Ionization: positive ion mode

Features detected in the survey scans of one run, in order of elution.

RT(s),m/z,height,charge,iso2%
1043,583.585,7.2e1,-,-
1043,497.402,7.0e1,-,-
1043,448.379,6.3e1,-,-
1043,336.293,4.9e1,-,-
1043,760.580,4.7e1,-,-
1043,613.527,1.1e2,-,-
1043,575.527,1.0e2,-,-
1043,518.456,9.6e1,-,-
1043,671.584,8.2e1,-,-
1043,516.438,8.0e1,-,-
1043,948.727,6.8e1,-,-
1043,630.484,6.7e1,-,-
1043,717.560,6.4e1,-,-
1043,488.399,6.2e1,-,-
1043,358.268,4.7e1,-,-
1043,359.240,3.7e1,-,-
1044,505.439,1.2e2,-,-
1044,701.588,1.0e2,-,-
1044,612.171,8.7e1,-,-
1044,555.469,8.5e1,-,-
1044,644.500,7.5e1,-,-
1044,682.626,7.2e1,-,-
1044,502.421,7.1e1,-,-
1044,577.392,6.4e1,-,-
1044,659.620,6.1e1,-,-
1044,349.294,4.7e1,-,-
1044,755.609,4.6e1,-,-
1044,598.530,1.2e2,-,-
1044,595.592,1.0e2,-,-
1044,443.332,9.6e1,1,-
1044,504.444,9.4e1,-,-
1044,909.661,9.1e1,1,-
1044,744.590,6.5e1,-,-
1044,291.254,5.0e1,-,-
1045,494.455,1.2e2,-,-
1045,335.278,1.2e2,-,-
1045,469.405,1.2e2,-,-
1045,429.320,1.1e2,-,-
1045,640.588,1.1e2,-,-
1045,533.481,1.0e2,-,-
1045,904.704,1.0e2,1,-
1045,676.673,8.8e1,-,-
1045,609.623,8.1e1,-,-
1045,405.318,7.5e1,-,-
1045,689.550,7.2e1,-,-
1045,649.639,6.7e1,-,-
1045,195.121,4.8e1,-,-
1045,570.598,4.1e1,-,-
1045,762.230,3.9e1,-,-
1045,251.185,3.5e1,-,-
1045,612.531,1.2e2,-,-
1045,605.567,1.2e2,-,-
1045,670.591,1.2e2,-,-
1045,491.425,1.2e2,-,-
1045,493.435,1.1e2,-,-
1045,451.394,1.1e2,-,-
1045,865.639,9.7e1,-,-
1045,391.294,9.1e1,-,-
1045,480.438,9.0e1,-,-
1045,539.521,8.6e1,-,-
1045,772.242,8.5e1,1,82
1045,687.595,8.5e1,-,-
1045,673.560,6.5e1,-,-
1045,692.701,6.2e1,-,-
1045,426.400,4.7e1,-,-
1045,625.640,4.1e1,-,-
1046,703.559,1.3e2,-,-
1046,568.573,1.2e2,-,-
1046,452.396,1.1e2,-,-
1046,501.408,9.6e1,-,-
1046,481.439,9.5e1,-,-
1046,379.308,9.2e1,-,-
1046,464.411,9.1e1,-,-
1046,408.363,7.9e1,-,-
1046,721.584,7.3e1,-,-
1046,655.562,7.3e1,-,-
1046,500.412,6.6e1,-,-
1046,474.385,6.3e1,-,-
1046,722.587,6.0e1,-,-
1046,403.303,5.4e1,-,-
1046,352.306,4.9e1,-,-
1046,789.625,4.9e1,-,-
1046,612.190,4.8e1,-,-
1046,535.492,1.2e2,-,-
1046,712.616,1.1e2,-,-
1046,821.604,1.1e2,1,-
1046,660.627,1.0e2,-,-
1046,676.656,9.5e1,-,-
1046,664.664,9.4e1,-,-
1046,467.428,8.9e1,-,-
1046,450.391,7.5e1,-,-
1046,652.673,7.2e1,-,-
1046,790.600,5.7e1,-,-
1046,609.519,5.1e1,-,-
1046,675.516,4.1e1,-,-
1047,616.482,1.0e2,-,-
1047,657.561,1.0e2,-,-
1047,716.564,9.7e1,-,-
1047,688.537,9.1e1,-,-
1047,417.314,7.9e1,-,-
1047,439.389,7.3e1,-,-
1047,354.289,5.4e1,-,-
1047,648.628,1.3e2,-,-
1047,547.487,1.2e2,-,-
1047,630.585,1.1e2,-,-
1047,660.637,1.1e2,-,-
1047,494.463,1.1e2,-,-
1047,629.543,1.1e2,-,-
1047,658.624,1.0e2,-,-
1047,702.690,6.1e1,-,-
1047,705.687,4.6e1,-,-
1047,775.238,4.1e1,-,-
1048,551.515,1.2e2,-,-
1048,786.646,8.2e1,-,-
1048,830.655,5.9e1,-,-
1048,322.299,4.7e1,-,-
1049,503.425,1.1e2,-,-
1049,559.492,9.5e1,-,-
1049,761.221,8.4e1,1,-
1049,786.634,8.0e1,-,-
1049,490.427,7.8e1,-,-
1049,701.229,7.8e1,-,-
1049,774.617,6.8e1,-,-
1049,773.238,6.0e1,-,-
1049,795.557,4.9e1,-,-
1049,610.622,1.3e2,-,-
1049,603.542,1.3e2,-,-
1049,591.546,1.2e2,-,-
1049,662.643,1.2e2,-,-
1049,510.496,1.1e2,-,-
1049,579.562,1.1e2,-,-
1049,678.656,9.1e1,-,-
1049,688.205,9.0e1,-,-
1049,449.387,8.2e1,-,-
1049,415.300,8.1e1,-,-
1049,476.416,8.1e1,-,-
1049,489.340,7.8e1,-,-
1049,582.477,7.5e1,-,-
1049,793.556,7.3e1,-,-
1049,462.398,6.8e1,-,-
1049,583.600,5.9e1,-,-
1049,444.342,5.3e1,-,-
1049,800.643,3.8e1,-,-
1049,358.259,3.5e1,-,-
1050,519.449,1.1e2,-,-
1050,477.406,9.4e1,-,-
1050,742.618,9.4e1,-,-
1050,642.586,8.8e1,-,-
1050,569.472,8.0e1,-,-
1050,367.317,4.9e1,-,-
1050,500.408,4.8e1,-,-
1050,335.282,1.1e2,-,-
1050,712.619,1.0e2,1,-
1050,583.482,8.7e1,-,-
1050,488.393,6.4e1,-,-
1050,446.336,6.3e1,-,-
1050,336.293,5.1e1,-,-
1050,420.346,4.9e1,-,-
1050,355.286,3.8e1,-,-
1051,584.496,1.2e2,-,-
1051,610.525,8.6e1,-,-
1051,555.463,8.0e1,-,-
1051,638.649,7.4e1,-,-
1051,688.672,6.8e1,-,-
1051,460.367,5.3e1,-,-
1051,291.249,4.2e1,-,-
1051,689.535,1.1e2,-,-
1051,533.473,1.1e2,-,-
1051,544.463,9.4e1,-,-
1051,391.292,9.2e1,-,-
1051,627.546,9.1e1,-,-
1051,421.349,7.8e1,-,-
1051,704.688,5.6e1,-,-
1051,448.381,5.4e1,-,-
1051,569.573,5.2e1,-,-
1051,612.636,4.7e1,-,-
1051,759.588,4.5e1,-,-
1051,787.631,4.1e1,-,-
1052,517.437,1.2e2,-,-
1052,493.443,1.2e2,-,-
1052,633.593,1.1e2,-,-
1052,577.543,1.0e2,-,-
1052,655.553,9.1e1,-,-
1052,664.671,8.3e1,-,-
1052,464.409,8.1e1,-,-
1052,536.168,3.6e1,-,-
1052,503.419,1.2e2,-,-
1052,647.595,1.1e2,-,-
1052,655.564,1.1e2,-,-
1052,559.490,1.0e2,-,-
1052,379.304,8.6e1,-,-
1052,539.525,7.7e1,-,-
1052,381.325,5.5e1,-,-
1053,438.385,1.2e2,-,-
1053,530.451,1.1e2,-,-
1053,467.419,9.2e1,-,-
1053,668.590,7.8e1,-,-
1053,744.585,5.5e1,-,-
1053,724.649,5.5e1,-,-
1053,338.345,4.6e1,-,-
1053,432.348,3.5e1,-,-
1053,584.485,1.1e2,-,-
1053,397.340,7.9e1,-,-
1053,488.411,6.7e1,-,-
1053,436.380,6.1e1,-,-
1053,799.659,4.2e1,-,-
1053,611.191,4.0e1,-,-
1053,412.375,3.7e1,-,-
1054,587.508,1.2e2,-,-
1054,674.649,9.7e1,-,-
1054,380.329,8.8e1,-,-
1054,450.396,8.2e1,-,-
1054,659.523,7.7e1,-,-
1054,422.369,6.8e1,-,-
1054,661.634,6.7e1,-,-
1054,730.583,6.2e1,-,-
1054,718.708,5.0e1,-,-
1054,403.308,4.4e1,-,-
1054,558.475,1.1e2,-,-
1054,453.408,9.6e1,-,-
1054,504.436,8.8e1,-,-
1054,674.659,7.4e1,-,-
1054,788.619,4.9e1,-,-
1054,112.089,4.1e1,-,-
1054,1000.297,3.6e1,-,-
1055,523.485,1.3e2,-,-
1055,480.434,1.0e2,-,-
1055,427.393,4.0e1,-,-
1055,509.469,1.3e2,-,-
1055,492.441,8.6e1,-,-
1055,466.420,8.2e1,-,-
1055,352.304,4.8e1,-,-
1055,706.528,4.4e1,-,-
1055,182.191,4.3e1,-,-
1056,579.554,1.1e2,-,-
1056,478.433,1.0e2,-,-
1056,639.548,8.5e1,-,-
1056,660.516,8.1e1,-,-
1056,379.308,7.1e1,-,-
1056,486.389,7.0e1,-,-
1056,577.397,6.8e1,-,-
1056,611.628,4.7e1,-,-
1056,676.664,9.5e1,-,-
1056,689.528,6.6e1,-,-
1056,488.401,6.6e1,-,-
1056,474.383,6.4e1,-,-
1056,998.305,4.9e1,-,-
1057,664.667,1.1e2,-,-
1057,754.638,6.7e1,-,-
1057,623.626,6.4e1,-,-
1057,215.127,6.1e1,-,-
1057,583.609,3.9e1,-,-
1057,102.088,7.3e1,-,-
1057,413.280,5.8e1,-,-
1057,708.515,5.4e1,-,-
1057,561.405,5.4e1,-,-
1057,816.645,4.2e1,-,-
1057,259.152,3.5e1,-,-
1058,487.377,1.3e2,-,-
1058,273.169,1.3e2,-,-
1058,489.342,1.2e2,-,-
1058,607.587,1.2e2,-,-
1058,443.337,1.1e2,-,-
1058,663.473,9.6e1,-,-
1058,652.673,6.1e1,-,-
1058,358.261,4.7e1,-,-
1058,301.160,3.8e1,-,-
1058,596.606,1.3e2,-,-
1058,686.599,1.3e2,-,-
1058,584.489,1.2e2,-,-
1058,459.343,1.2e2,-,-
1058,473.363,1.1e2,-,-
1058,728.618,1.1e2,-,-
1058,449.377,1.0e2,-,-
1058,415.302,9.6e1,-,-
1058,593.572,9.6e1,-,-
1058,660.642,9.3e1,-,-
1058,371.279,8.8e1,-,-
1058,426.392,4.2e1,-,-
1059,613.522,1.1e2,-,-
1059,635.615,8.0e1,-,-
1059,751.525,7.3e1,-,-
1059,759.598,4.8e1,-,-
1059,642.565,1.2e2,-,-
1059,533.370,9.5e1,-,-
1059,781.196,7.5e1,-,-
1059,699.217,7.4e1,-,-
1059,772.632,5.5e1,-,-
1059,482.831,3.4e1,-,-
1060,535.486,1.2e2,-,-
1060,561.498,1.2e2,-,-
1060,453.410,9.4e1,-,-
1060,672.529,7.8e1,-,-
1060,704.702,7.5e1,-,-
1060,760.585,7.0e1,-,-
1060,448.384,6.6e1,-,-
1060,779.227,6.3e1,-,-
1060,774.236,5.9e1,-,-
1060,758.602,4.8e1,-,-
1060,625.645,4.8e1,-,-
1060,541.555,4.6e1,-,-
1060,795.548,4.0e1,-,-
1060,698.609,1.2e2,-,-
1060,792.255,9.8e1,1,-
1060,583.486,9.2e1,-,-
1060,609.605,9.1e1,-,-
1060,394.340,8.1e1,-,-
1060,647.612,7.8e1,-,-
1060,368.300,6.6e1,-,-
1060,744.599,6.6e1,-,-
1060,754.656,6.3e1,-,-
1060,772.244,5.2e1,-,-
1060,444.338,4.9e1,-,-
1060,708.507,4.8e1,-,-
1060,665.665,4.5e1,-,-
1060,523.857,3.9e1,-,-
1060,418.318,3.7e1,-,-
1061,610.614,1.3e2,-,-
1061,654.579,1.1e2,-,-
1061,584.498,1.1e2,-,-
1061,467.423,9.6e1,-,-
1061,617.564,8.9e1,-,-
1061,672.633,8.7e1,-,-
1061,697.590,6.8e1,-,-
1061,436.384,6.3e1,-,-
1061,790.614,5.1e1,-,-
1061,694.495,5.0e1,-,-
1061,338.341,4.4e1,-,-
1061,331.209,4.0e1,-,-
1061,473.376,1.2e2,-,-
1061,583.497,1.1e2,-,-
1061,712.604,1.1e2,-,-
1061,526.534,8.4e1,-,-
1061,639.537,8.0e1,-,-
1061,637.640,8.0e1,-,-
1061,439.389,7.5e1,-,-
1061,575.429,7.1e1,-,-
1061,679.448,5.4e1,-,-
1061,739.620,4.7e1,-,-
1062,690.667,9.0e1,-,-
1062,446.337,8.2e1,-,-
1062,658.623,7.6e1,-,-
1062,405.315,7.0e1,-,-
1062,740.650,6.9e1,-,-
1062,498.497,6.8e1,-,-
1062,554.447,6.6e1,-,-
1062,693.497,5.9e1,-,-
1062,702.684,5.3e1,-,-
1062,461.293,3.8e1,-,-
1062,798.667,3.8e1,-,-
1062,650.653,1.1e2,-,-
1062,553.544,1.0e2,-,-
1062,544.470,9.7e1,-,-
1062,395.334,8.4e1,-,-
1062,417.321,6.6e1,-,-
1062,675.503,5.1e1,-,-
1062,661.651,4.4e1,-,-
1062,624.206,3.5e1,-,-
1063,605.570,1.2e2,-,-
1063,547.493,1.2e2,-,-
1063,569.474,1.2e2,-,-
1063,584.603,5.2e1,-,-
1063,430.321,5.2e1,-,-
1063,291.250,5.0e1,-,-
1063,505.317,4.5e1,-,-
1063,556.574,3.9e1,-,-
1063,545.471,1.2e2,-,-
1063,630.582,1.2e2,-,-
1063,532.475,1.2e2,-,-
1063,554.554,1.1e2,-,-
1063,555.470,1.0e2,-,-
1063,504.440,1.0e2,-,-
1063,664.658,9.7e1,-,-
1063,511.491,8.4e1,-,-
1063,408.354,8.0e1,-,-
1063,610.185,7.3e1,-,-
1063,685.217,7.2e1,-,-
1063,436.379,7.1e1,-,-
1063,667.587,7.0e1,-,-
1063,195.122,4.9e1,-,-
1064,561.512,1.2e2,-,-
1064,642.565,1.2e2,-,-
1064,492.438,1.1e2,-,-
1064,443.338,1.1e2,-,-
1064,612.524,1.1e2,-,-
1064,515.425,1.1e2,-,-
1064,313.236,1.0e2,-,-
1064,593.572,1.0e2,-,-
1064,530.449,1.0e2,-,-
1064,380.329,9.8e1,-,-
1064,411.354,8.8e1,-,-
1064,547.397,8.6e1,-,-
1064,423.353,8.5e1,-,-
1064,728.603,7.8e1,-,-
1064,422.358,7.2e1,-,-
1064,623.631,6.8e1,-,-
1064,695.608,6.3e1,-,-
1064,402.292,5.8e1,-,-
1064,626.658,4.2e1,-,-
1064,523.493,1.3e2,-,-
